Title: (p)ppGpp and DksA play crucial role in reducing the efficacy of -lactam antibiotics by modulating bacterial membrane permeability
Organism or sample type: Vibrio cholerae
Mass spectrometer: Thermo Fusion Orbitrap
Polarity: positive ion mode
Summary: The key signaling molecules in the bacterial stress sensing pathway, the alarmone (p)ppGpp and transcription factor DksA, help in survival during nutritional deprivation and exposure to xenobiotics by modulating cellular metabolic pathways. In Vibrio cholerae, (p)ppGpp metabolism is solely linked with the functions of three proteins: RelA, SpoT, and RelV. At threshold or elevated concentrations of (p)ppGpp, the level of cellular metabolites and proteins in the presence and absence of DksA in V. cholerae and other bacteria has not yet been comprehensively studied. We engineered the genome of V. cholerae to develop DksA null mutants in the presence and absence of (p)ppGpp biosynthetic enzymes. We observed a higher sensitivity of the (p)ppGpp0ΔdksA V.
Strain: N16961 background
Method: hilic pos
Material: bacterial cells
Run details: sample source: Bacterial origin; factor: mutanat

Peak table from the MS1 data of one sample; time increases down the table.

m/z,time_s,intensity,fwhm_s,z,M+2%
393.7645,66,6.8e4,7,-,-
445.6359,66,6.7e4,9,-,-
441.7882,66,6.5e4,7,-,-
392.2163,66,5.7e4,7,-,-
517.3503,66,5.6e4,13,-,-
540.0289,66,5.3e4,7,-,-
488.3585,66,4.4e4,7,-,-
512.1927,66,2.6e4,7,-,-
292.2022,66,2.0e4,7,-,-
534.3060,68,6.7e4,7,-,-
810.5498,68,4.0e4,9,-,-
854.5807,68,3.4e4,7,-,-
297.1332,70,5.8e4,7,-,-
548.3743,70,3.6e4,11,2,-
269.1284,70,3.3e4,7,-,-
469.1625,72,6.6e4,7,-,-
667.9805,72,6.5e4,7,-,-
533.2742,72,6.4e4,7,-,-
429.1908,72,6.1e4,9,-,-
534.3867,72,4.0e4,7,-,-
353.2223,72,3.3e4,16,-,-
240.8662,74,5.5e4,7,-,-
256.8505,74,3.3e4,7,-,-
123.0805,74,2.5e4,7,-,-
629.4007,74,1.6e4,9,-,-
279.2723,74,1.3e4,9,-,-
305.2687,74,1.2e4,9,-,-
666.1309,75,6.7e4,7,-,-
336.2017,75,3.6e4,7,-,-
357.1310,75,3.5e4,7,-,-
213.8472,75,2.1e4,7,-,-
689.9595,77,3.4e4,13,-,-
360.2380,77,2.5e4,11,-,-
231.0993,77,1.8e4,32,-,-
763.4920,79,6.6e4,7,-,-
546.3660,79,4.1e4,5,-,-
748.5129,79,3.9e4,9,-,-
244.1907,81,6.8e4,7,-,-
265.1960,81,3.2e4,7,-,-
764.4029,81,3.1e4,7,-,-
